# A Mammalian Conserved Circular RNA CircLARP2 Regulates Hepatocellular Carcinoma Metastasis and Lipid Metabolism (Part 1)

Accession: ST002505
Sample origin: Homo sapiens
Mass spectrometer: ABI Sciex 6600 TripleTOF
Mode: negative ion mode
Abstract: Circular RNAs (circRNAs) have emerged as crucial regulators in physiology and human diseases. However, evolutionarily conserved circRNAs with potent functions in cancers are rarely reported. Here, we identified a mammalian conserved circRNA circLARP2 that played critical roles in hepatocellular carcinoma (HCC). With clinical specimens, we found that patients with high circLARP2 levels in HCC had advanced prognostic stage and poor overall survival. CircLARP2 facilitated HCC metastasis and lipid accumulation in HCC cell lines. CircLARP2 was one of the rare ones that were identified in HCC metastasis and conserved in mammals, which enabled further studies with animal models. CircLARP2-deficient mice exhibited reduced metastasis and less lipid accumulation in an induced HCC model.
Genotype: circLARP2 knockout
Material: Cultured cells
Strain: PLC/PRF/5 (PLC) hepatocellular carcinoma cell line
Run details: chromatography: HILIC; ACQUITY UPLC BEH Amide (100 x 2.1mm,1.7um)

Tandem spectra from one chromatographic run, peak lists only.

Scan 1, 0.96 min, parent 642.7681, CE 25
strong (>30%): 102.956 112.985 238.932
medium (5-30%): 124.142 139.155 150.198 206.103 216.998 254.907 261.273 301.904

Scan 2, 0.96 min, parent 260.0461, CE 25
strong (>30%): 89.024 130.088 232.051 260.046
medium (5-30%): 118.050 156.131 202.049 218.034

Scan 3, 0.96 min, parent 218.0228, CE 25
strong (>30%): 88.040 218.023
medium (5-30%): 106.042 107.050 146.082 173.986

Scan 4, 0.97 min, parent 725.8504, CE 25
strong (>30%): 102.957 112.985
medium (5-30%): 152.888 217.939 227.740 426.269

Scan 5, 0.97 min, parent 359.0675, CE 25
strong (>30%): 274.973 317.019 359.066
medium (5-30%): 192.777 198.136 277.711 299.864 301.952

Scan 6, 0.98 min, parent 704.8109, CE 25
strong (>30%): 112.985 248.962
medium (5-30%): 108.040 180.973 239.097 301.902 305.920 316.947 338.041

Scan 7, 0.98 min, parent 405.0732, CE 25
strong (>30%): 87.964 115.996 216.076 317.019 359.066

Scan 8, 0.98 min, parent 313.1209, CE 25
strong (>30%): 92.927 102.956 313.120
medium (5-30%): 107.937 134.027 160.916 217.236

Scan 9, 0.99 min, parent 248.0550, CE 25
strong (>30%): 180.067
medium (5-30%): 146.961 202.004 202.048 248.055
weak (<5%): 112.985 118.051 163.040 164.071 203.982

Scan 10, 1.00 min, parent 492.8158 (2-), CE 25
strong (>30%): 84.119 86.797 102.956 112.985 131.774 162.406 215.010 368.488 373.691 414.819 671.386
medium (5-30%): 79.364 79.631

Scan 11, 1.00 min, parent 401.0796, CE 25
strong (>30%): 112.985
medium (5-30%): 94.924 164.927 165.980 174.956 180.974 248.961 313.100 331.110 357.091
weak (<5%): 98.950 122.950

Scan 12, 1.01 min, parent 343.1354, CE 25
strong (>30%): 135.045 174.956 223.078
medium (5-30%): 119.049 202.048 214.818 234.778 343.134
